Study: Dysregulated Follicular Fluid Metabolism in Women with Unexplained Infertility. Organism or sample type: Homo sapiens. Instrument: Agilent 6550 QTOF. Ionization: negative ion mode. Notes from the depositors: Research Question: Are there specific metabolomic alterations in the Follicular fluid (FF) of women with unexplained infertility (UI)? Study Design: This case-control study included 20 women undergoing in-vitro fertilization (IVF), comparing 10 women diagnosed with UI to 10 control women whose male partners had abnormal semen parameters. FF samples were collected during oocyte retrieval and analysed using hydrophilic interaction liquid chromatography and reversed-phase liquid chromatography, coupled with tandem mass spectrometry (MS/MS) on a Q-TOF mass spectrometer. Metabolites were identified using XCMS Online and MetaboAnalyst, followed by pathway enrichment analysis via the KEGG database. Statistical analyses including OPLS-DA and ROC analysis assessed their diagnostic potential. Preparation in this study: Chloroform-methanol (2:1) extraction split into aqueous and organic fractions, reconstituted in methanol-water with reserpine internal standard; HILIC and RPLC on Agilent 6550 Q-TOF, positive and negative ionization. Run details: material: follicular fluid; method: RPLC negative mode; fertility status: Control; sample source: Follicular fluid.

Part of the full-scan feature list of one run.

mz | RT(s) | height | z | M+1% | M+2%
168.949 | 53 | 5.2e2 | - | - | -
134.917 | 54 | 5.5e2 | - | - | -
212.893 | 54 | 3.9e2 | - | - | -
125.872 | 54 | 3.5e2 | - | - | -
135.893 | 55 | 6.7e2 | - | - | -
162.998 | 55 | 4.6e2 | - | - | -
286.910 | 55 | 2.7e2 | - | - | -
220.843 | 56 | 7.6e2 | - | - | -
210.930 | 56 | 6.6e2 | - | - | -
408.897 | 56 | 6.2e2 | - | - | -
158.919 | 56 | 5.4e2 | - | - | -
292.986 | 56 | 3.7e2 | - | - | -
192.884 | 57 | 6.8e2 | - | - | -
230.988 | 57 | 5.4e2 | - | - | -
176.918 | 57 | 3.3e2 | - | - | -
284.998 | 57 | 2.7e2 | - | - | -
232.919 | 58 | 9.2e2 | - | - | -
498.269 | 58 | 7.9e2 | - | - | -
124.990 | 66 | 2.3e3 | - | - | -
154.097 | 76 | 3.0e3 | - | - | -
191.052 | 76 | 2.1e3 | - | - | -
193.062 | 80 | 2.8e3 | - | - | -
195.049 | 80 | 1.6e3 | - | - | -
549.112 | 84 | 2.7e3 | - | - | -
611.101 | 84 | 2.5e3 | - | - | -
121.029 | 84 | 2.1e3 | - | - | -
533.135 | 84 | 1.9e3 | - | - | -
314.878 | 84 | 1.6e3 | - | - | -
411.201 | 84 | 1.3e3 | - | - | -
183.091 | 89 | 3.1e3 | - | - | -
131.081 | 89 | 3.0e3 | - | - | -
901.174 | 89 | 2.9e3 | - | - | -
679.047 | 89 | 2.5e3 | - | - | -
759.046 | 89 | 2.4e3 | - | - | -
186.054 | 89 | 2.3e3 | - | - | -
159.091 | 89 | 2.3e3 | - | - | -
263.101 | 89 | 2.2e3 | - | - | -
705.060 | 89 | 2.1e3 | - | - | -
425.153 | 89 | 2.0e3 | - | - | -
136.890 | 89 | 1.9e3 | - | - | -
178.049 | 89 | 1.7e3 | - | - | -
494.932 | 89 | 1.7e3 | - | - | -
199.086 | 89 | 1.6e3 | - | - | -
430.962 | 89 | 1.5e3 | - | - | -
520.950 | 89 | 1.4e3 | - | - | -
579.103 | 89 | 1.3e3 | - | - | -
156.078 | 89 | 1.0e3 | - | - | -
331.008 | 89 | 9.5e2 | - | - | -
230.989 | 89 | 9.4e2 | - | - | -
218.902 | 89 | 8.2e2 | - | - | -
492.954 | 89 | 7.3e2 | - | - | -
267.073 | 92 | 3.1e3 | - | - | -
260.871 | 92 | 2.5e3 | - | - | -
529.148 | 92 | 2.4e3 | - | - | -
424.992 | 92 | 2.3e3 | - | - | -
681.042 | 92 | 2.3e3 | - | - | -
484.988 | 92 | 2.1e3 | - | - | -
144.044 | 92 | 2.0e3 | - | - | -
405.932 | 92 | 1.9e3 | - | - | -
481.016 | 92 | 1.8e3 | - | - | -
446.978 | 92 | 1.6e3 | - | - | -
407.929 | 92 | 1.6e3 | - | - | -
321.018 | 92 | 1.5e3 | - | - | -
506.967 | 92 | 1.5e3 | - | - | -
478.924 | 92 | 1.5e3 | - | - | -
502.940 | 92 | 1.3e3 | - | - | -
408.984 | 92 | 1.1e3 | - | - | -
274.057 | 92 | 9.2e2 | - | - | -
273.970 | 92 | 6.9e2 | - | - | -
460.957 | 92 | 6.6e2 | - | - | -
428.935 | 92 | 6.5e2 | - | - | -
441.981 | 92 | 5.7e2 | - | - | -
528.876 | 92 | 5.7e2 | - | - | -
362.042 | 98 | 2.9e3 | - | - | -
339.012 | 98 | 2.6e3 | - | - | -
341.009 | 98 | 2.1e3 | - | - | -
176.899 | 98 | 2.0e3 | - | - | -
543.007 | 98 | 1.7e3 | - | - | -
381.011 | 98 | 1.6e3 | - | - | -
400.999 | 98 | 9.8e2 | - | - | -
355.998 | 98 | 9.4e2 | - | - | -
521.029 | 98 | 7.4e2 | - | - | -
348.986 | 102 | 1.9e3 | - | - | -
146.080 | 102 | 1.6e3 | - | - | -
150.885 | 102 | 1.3e3 | - | - | -
213.018 | 102 | 1.2e3 | - | - | -
152.882 | 102 | 1.1e3 | - | - | -
376.987 | 102 | 9.3e2 | - | - | -
178.894 | 102 | 7.6e2 | - | - | -
402.992 | 102 | 7.5e2 | - | - | -
530.870 | 102 | 4.9e2 | - | - | -
346.989 | 104 | 2.7e3 | - | - | -
234.857 | 104 | 2.5e3 | - | - | -
196.809 | 104 | 2.0e3 | - | - | -
236.854 | 104 | 1.5e3 | - | - | -
432.959 | 104 | 7.2e2 | - | - | -
350.991 | 104 | 7.0e2 | - | - | -
266.801 | 109 | 8.5e2 | - | - | -
131.888 | 109 | 7.1e2 | - | - | -
464.902 | 109 | 6.5e2 | - | - | -
252.879 | 109 | 3.0e2 | - | - | -
213.021 | 110 | 9.8e2 | - | - | -
406.942 | 110 | 7.9e2 | - | - | -
192.881 | 110 | 7.4e2 | - | - | -
294.813 | 110 | 7.1e2 | - | - | -
122.893 | 110 | 7.0e2 | - | - | -
462.903 | 110 | 5.6e2 | - | - | -
126.902 | 110 | 5.4e2 | - | - | -
333.107 | 110 | 4.3e2 | - | - | -
422.992 | 111 | 2.1e3 | - | - | -
229.051 | 111 | 1.9e3 | - | - | -
230.837 | 111 | 1.2e3 | - | - | -
206.858 | 111 | 6.3e2 | - | - | -
216.989 | 111 | 5.5e2 | - | - | -
300.990 | 111 | 4.9e2 | - | - | -
332.015 | 111 | 4.7e2 | - | - | -
366.113 | 111 | 2.8e2 | - | - | -
414.953 | 113 | 1.2e3 | - | - | -
364.116 | 113 | 1.0e3 | - | - | -
446.974 | 113 | 6.0e2 | - | - | -
118.029 | 113 | 5.2e2 | - | - | -
125.872 | 113 | 4.5e2 | - | - | -
226.995 | 113 | 4.2e2 | - | - | -
286.800 | 113 | 3.8e2 | - | - | -
179.841 | 113 | 3.7e2 | - | - | -
250.992 | 113 | 3.5e2 | - | - | -
172.878 | 114 | 1.5e3 | - | - | -
203.797 | 114 | 9.9e2 | - | - | -
170.986 | 114 | 7.5e2 | - | - | -
266.796 | 114 | 6.1e2 | - | - | -
313.012 | 114 | 6.0e2 | - | - | -
122.890 | 114 | 5.9e2 | - | - | -
223.834 | 114 | 5.5e2 | - | - | -
330.919 | 114 | 5.0e2 | - | - | -
388.974 | 114 | 3.3e2 | - | - | -
138.919 | 115 | 1.0e3 | - | - | -
364.113 | 115 | 8.1e2 | - | - | -
180.988 | 115 | 7.7e2 | - | - | -
232.924 | 115 | 6.8e2 | - | - | -
208.845 | 115 | 5.6e2 | - | - | -
394.999 | 115 | 4.3e2 | - | - | -
342.013 | 115 | 2.7e2 | - | - | -
228.841 | 118 | 1.3e3 | - | - | -
150.858 | 118 | 8.9e2 | - | - | -
129.892 | 118 | 6.3e2 | - | - | -
379.019 | 118 | 5.8e2 | - | - | -
182.988 | 118 | 3.7e2 | - | - | -
321.014 | 119 | 5.6e2 | - | - | -
307.045 | 119 | 5.3e2 | - | - | -
316.999 | 119 | 4.8e2 | - | - | -
292.982 | 119 | 4.1e2 | - | - | -
319.013 | 121 | 1.2e3 | - | - | -
249.085 | 121 | 7.2e2 | - | - | -
230.985 | 121 | 7.2e2 | - | - | -
217.096 | 121 | 4.5e2 | - | - | -
465.945 | 121 | 3.3e2 | - | - | -
243.079 | 122 | 2.7e3 | - | - | -
494.191 | 122 | 2.0e3 | 1 | 26 | -
132.885 | 122 | 1.9e3 | - | - | -
134.865 | 122 | 1.7e3 | - | - | -
315.009 | 122 | 1.5e3 | - | - | -
502.192 | 122 | 1.4e3 | - | - | -
140.916 | 122 | 7.7e2 | - | - | -
552.149 | 122 | 6.5e2 | - | - | -
324.990 | 122 | 5.0e2 | - | - | -
462.909 | 122 | 4.9e2 | - | - | -
294.067 | 124 | 3.2e3 | - | - | -
354.061 | 124 | 2.0e3 | - | - | -
132.867 | 124 | 1.7e3 | - | - | -
192.990 | 124 | 7.8e2 | - | - | -
190.050 | 124 | 7.3e2 | - | - | -
352.025 | 124 | 5.8e2 | - | - | -
409.985 | 124 | 5.5e2 | - | - | -
171.006 | 124 | 4.7e2 | - | - | -
168.948 | 124 | 4.6e2 | - | - | -
444.976 | 124 | 3.6e2 | - | - | -
222.995 | 124 | 2.9e2 | - | - | -
249.029 | 125 | 1.1e3 | - | - | -
315.006 | 125 | 1.0e3 | - | - | -
350.029 | 125 | 9.2e2 | - | - | -
144.065 | 125 | 7.8e2 | - | - | -
358.994 | 125 | 6.8e2 | - | - | -
164.927 | 125 | 4.3e2 | - | - | -
142.918 | 125 | 4.1e2 | - | - | -
220.983 | 126 | 4.9e2 | - | - | -
264.987 | 126 | 4.8e2 | - | - | -
110.908 | 129 | 1.1e3 | - | - | -
142.942 | 129 | 6.6e2 | - | - | -
130.991 | 129 | 6.3e2 | - | - | -
266.799 | 129 | 5.1e2 | - | - | -
378.982 | 129 | 4.7e2 | - | - | -
357.991 | 129 | 3.7e2 | - | - | -
159.100 | 129 | 3.6e2 | - | - | -
349.103 | 130 | 1.0e3 | - | - | -
600.140 | 130 | 8.0e2 | - | - | -
262.781 | 130 | 7.7e2 | - | - | -
218.930 | 130 | 4.4e2 | - | - | -
317.003 | 130 | 4.0e2 | - | - | -
350.985 | 133 | 7.5e2 | - | - | -
136.862 | 133 | 7.3e2 | - | - | -
173.839 | 133 | 6.7e2 | - | - | -
254.984 | 133 | 5.9e2 | - | - | -
334.999 | 133 | 4.1e2 | - | - | -
168.835 | 134 | 2.0e3 | - | - | -
158.892 | 134 | 7.8e2 | - | - | -
268.911 | 134 | 4.4e2 | - | - | -
196.981 | 134 | 3.7e2 | - | - | -
313.878 | 134 | 3.2e2 | - | - | -
213.020 | 136 | 8.1e2 | - | - | -
177.842 | 136 | 4.8e2 | - | - | -
416.983 | 136 | 4.2e2 | - | - | -
163.002 | 136 | 4.0e2 | - | - | -
170.943 | 136 | 3.1e2 | - | - | -
198.922 | 136 | 3.0e2 | - | - | -
394.069 | 137 | 6.5e2 | - | - | -
266.988 | 137 | 6.0e2 | - | - | -
556.150 | 137 | 5.0e2 | - | - | -
205.834 | 137 | 4.8e2 | - | - | -
182.951 | 137 | 4.3e2 | - | - | -
228.987 | 137 | 4.1e2 | - | - | -
331.919 | 137 | 2.3e2 | - | - | -
350.080 | 138 | 8.5e2 | - | - | -
256.819 | 138 | 5.1e2 | - | - | -
200.919 | 138 | 4.2e2 | - | - | -
118.028 | 140 | 5.3e2 | - | - | -
121.028 | 140 | 4.9e2 | - | - | -
226.992 | 140 | 3.5e2 | - | - | -
268.798 | 143 | 7.9e2 | - | - | -
142.946 | 144 | 8.2e2 | - | - | -
186.999 | 144 | 5.2e2 | - | - | -
165.835 | 144 | 4.4e2 | - | - | -
373.128 | 144 | 3.3e2 | - | - | -
222.998 | 144 | 3.1e2 | - | - | -
362.013 | 144 | 2.6e2 | - | - | -
204.987 | 145 | 6.3e2 | - | - | -
254.986 | 145 | 5.5e2 | - | - | -
318.052 | 145 | 5.5e2 | - | - | -
376.978 | 145 | 4.0e2 | - | - | -
182.985 | 145 | 3.6e2 | - | - | -
253.824 | 145 | 3.4e2 | - | - | -
234.852 | 146 | 3.7e2 | - | - | -
144.064 | 148 | 6.6e2 | - | - | -
154.991 | 148 | 5.4e2 | - | - | -
356.992 | 149 | 1.3e3 | - | - | -
191.017 | 149 | 8.3e2 | - | - | -
298.995 | 149 | 5.2e2 | - | - | -
164.925 | 149 | 4.9e2 | - | - | -
198.806 | 150 | 2.3e3 | - | - | -
215.027 | 152 | 7.8e2 | - | - | -
174.053 | 152 | 6.3e2 | - | - | -
266.800 | 152 | 4.8e2 | - | - | -
310.881 | 152 | 4.7e2 | - | - | -
230.840 | 152 | 4.4e2 | - | - | -
204.823 | 152 | 4.2e2 | - | - | -
308.997 | 152 | 4.2e2 | - | - | -
184.874 | 153 | 7.6e2 | - | - | -
192.882 | 153 | 6.8e2 | - | - | -
373.003 | 153 | 3.9e2 | - | - | -
234.929 | 154 | 6.3e2 | - | - | -
258.999 | 154 | 3.1e2 | - | - | -
116.048 | 155 | 2.5e3 | - | - | -
134.916 | 155 | 6.0e2 | - | - | -
218.929 | 155 | 4.5e2 | - | - | -
270.907 | 156 | 5.5e2 | - | - | -
196.875 | 156 | 3.7e2 | - | - | -
336.994 | 156 | 3.4e2 | - | - | -
216.989 | 157 | 5.5e2 | - | - | -
358.993 | 157 | 5.1e2 | - | - | -
168.946 | 157 | 4.2e2 | - | - | -
252.943 | 157 | 4.0e2 | - | - | -
156.953 | 159 | 1.2e3 | - | - | -
230.986 | 159 | 6.5e2 | - | - | -
190.049 | 159 | 4.9e2 | - | - | -
351.001 | 159 | 4.6e2 | - | - | -
117.051 | 159 | 3.8e2 | - | - | -
187.002 | 159 | 3.6e2 | - | - | -
194.926 | 159 | 3.0e2 | - | - | -
277.080 | 160 | 1.1e3 | - | - | -
170.987 | 160 | 6.5e2 | - | - | -
350.983 | 160 | 5.8e2 | - | - | -
218.986 | 160 | 4.9e2 | - | - | -
209.083 | 160 | 4.5e2 | - | - | -
207.041 | 160 | 4.0e2 | - | - | -
258.919 | 160 | 2.9e2 | - | - | -
270.795 | 161 | 5.0e2 | - | - | -
408.900 | 161 | 3.2e2 | - | - | -
222.842 | 163 | 5.1e2 | - | - | -
220.983 | 163 | 4.9e2 | - | - | -
311.017 | 163 | 4.7e2 | - | - | -
410.964 | 163 | 4.3e2 | - | - | -
208.847 | 163 | 3.3e2 | - | - | -
266.987 | 164 | 6.3e2 | - | - | -
306.996 | 164 | 4.4e2 | - | - | -
292.986 | 164 | 4.2e2 | - | - | -
200.803 | 165 | 1.3e3 | - | - | -
220.845 | 165 | 6.3e2 | - | - | -
208.933 | 166 | 1.4e3 | - | - | -
232.923 | 166 | 8.8e2 | - | - | -
160.915 | 166 | 6.0e2 | - | - | -
269.003 | 166 | 4.0e2 | - | - | -
268.983 | 166 | 3.9e2 | - | - | -
210.841 | 166 | 3.9e2 | - | - | -
200.918 | 166 | 3.5e2 | - | - | -
242.986 | 167 | 6.7e2 | - | - | -
118.029 | 167 | 4.8e2 | - | - | -
130.991 | 167 | 4.7e2 | - | - | -
422.997 | 167 | 4.0e2 | - | - | -
334.995 | 167 | 3.6e2 | - | - | -
217.849 | 168 | 7.0e2 | - | - | -
162.999 | 168 | 6.2e2 | - | - | -
268.795 | 168 | 5.6e2 | - | - | -
311.010 | 168 | 4.8e2 | - | - | -
137.024 | 168 | 4.4e2 | - | - | -
215.031 | 170 | 8.2e2 | - | - | -
154.947 | 170 | 8.2e2 | - | - | -
208.902 | 170 | 7.6e2 | - | - | -
192.989 | 170 | 7.4e2 | - | - | -
280.982 | 170 | 7.0e2 | - | - | -
268.910 | 170 | 3.7e2 | - | - | -
448.008 | 170 | 3.0e2 | - | - | -
177.837 | 171 | 4.5e2 | - | - | -
377.085 | 171 | 4.2e2 | - | - | -
300.996 | 171 | 3.5e2 | - | - | -
363.001 | 172 | 6.7e2 | - | - | -
264.781 | 172 | 4.5e2 | - | - | -
158.918 | 175 | 5.8e2 | - | - | -
331.002 | 175 | 5.2e2 | - | - | -
204.988 | 176 | 5.6e2 | - | - | -
365.042 | 176 | 4.4e2 | - | - | -
423.060 | 176 | 3.4e2 | - | - | -
331.918 | 176 | 3.1e2 | - | - | -
223.838 | 177 | 1.3e3 | - | - | -
228.985 | 177 | 4.2e2 | - | - | -
313.878 | 177 | 3.7e2 | - | - | -
258.818 | 178 | 5.7e2 | - | - | -
200.919 | 178 | 5.1e2 | - | - | -
262.782 | 179 | 7.1e2 | - | - | -
167.018 | 179 | 5.4e2 | - | - | -
266.799 | 179 | 5.1e2 | - | - | -
319.018 | 179 | 4.0e2 | - | - | -
216.991 | 179 | 3.6e2 | - | - | -
318.997 | 180 | 5.1e2 | - | - | -
350.988 | 180 | 3.5e2 | - | - | -
406.900 | 182 | 1.3e3 | - | - | -
154.948 | 182 | 8.1e2 | - | - | -
254.984 | 182 | 6.7e2 | - | - | -
234.930 | 182 | 6.3e2 | - | - | -
158.895 | 182 | 5.8e2 | - | - | -
341.006 | 182 | 4.5e2 | - | - | -
311.015 | 182 | 4.4e2 | - | - | -
212.997 | 182 | 3.7e2 | - | - | -
305.045 | 183 | 1.9e3 | - | - | -
220.843 | 183 | 1.1e3 | - | - | -
172.956 | 183 | 6.8e2 | - | - | -
358.992 | 183 | 5.0e2 | - | - | -
232.983 | 183 | 4.2e2 | - | - | -
311.882 | 183 | 3.8e2 | - | - | -
246.998 | 183 | 3.3e2 | - | - | -
206.083 | 184 | 2.3e3 | - | - | -
168.948 | 184 | 4.2e2 | - | - | -
224.995 | 184 | 4.1e2 | - | - | -
286.992 | 184 | 4.0e2 | - | - | -
193.087 | 184 | 3.4e2 | - | - | -
144.045 | 186 | 5.4e2 | - | - | -
186.872 | 186 | 4.0e2 | - | - | -
220.925 | 186 | 3.3e2 | - | - | -
230.839 | 186 | 2.9e2 | - | - | -
209.092 | 187 | 1.9e3 | - | - | -
132.867 | 187 | 1.6e3 | - | - | -
131.080 | 187 | 4.6e2 | - | - | -
247.095 | 188 | 6.6e2 | - | - | -
363.006 | 188 | 6.5e2 | - | - | -
134.917 | 188 | 5.8e2 | - | - | -
209.832 | 188 | 3.3e2 | - | - | -
244.987 | 189 | 4.5e2 | - | - | -
220.982 | 189 | 4.0e2 | - | - | -
146.985 | 189 | 3.8e2 | - | - | -
192.885 | 190 | 6.3e2 | - | - | -
299.015 | 190 | 5.0e2 | - | - | -
169.012 | 190 | 2.9e2 | - | - | -
186.054 | 191 | 1.4e3 | - | - | -
143.886 | 191 | 9.6e2 | - | - | -
130.923 | 191 | 8.0e2 | - | - | -
132.916 | 191 | 7.4e2 | - | - | -
180.988 | 191 | 6.2e2 | - | - | -
185.117 | 193 | 6.7e2 | - | - | -
182.953 | 193 | 5.3e2 | - | - | -
248.991 | 193 | 3.2e2 | - | - | -
152.881 | 194 | 8.0e2 | - | - | -
268.798 | 194 | 6.4e2 | - | - | -
173.837 | 194 | 5.0e2 | - | - | -
310.877 | 194 | 4.3e2 | - | - | -
204.823 | 194 | 3.4e2 | - | - | -
264.780 | 195 | 6.2e2 | - | - | -
177.842 | 195 | 5.1e2 | - | - | -
316.876 | 195 | 5.1e2 | - | - | -
268.912 | 195 | 4.2e2 | - | - | -
210.842 | 195 | 3.8e2 | - | - | -
194.928 | 195 | 3.8e2 | - | - | -
154.061 | 195 | 3.7e2 | - | - | -
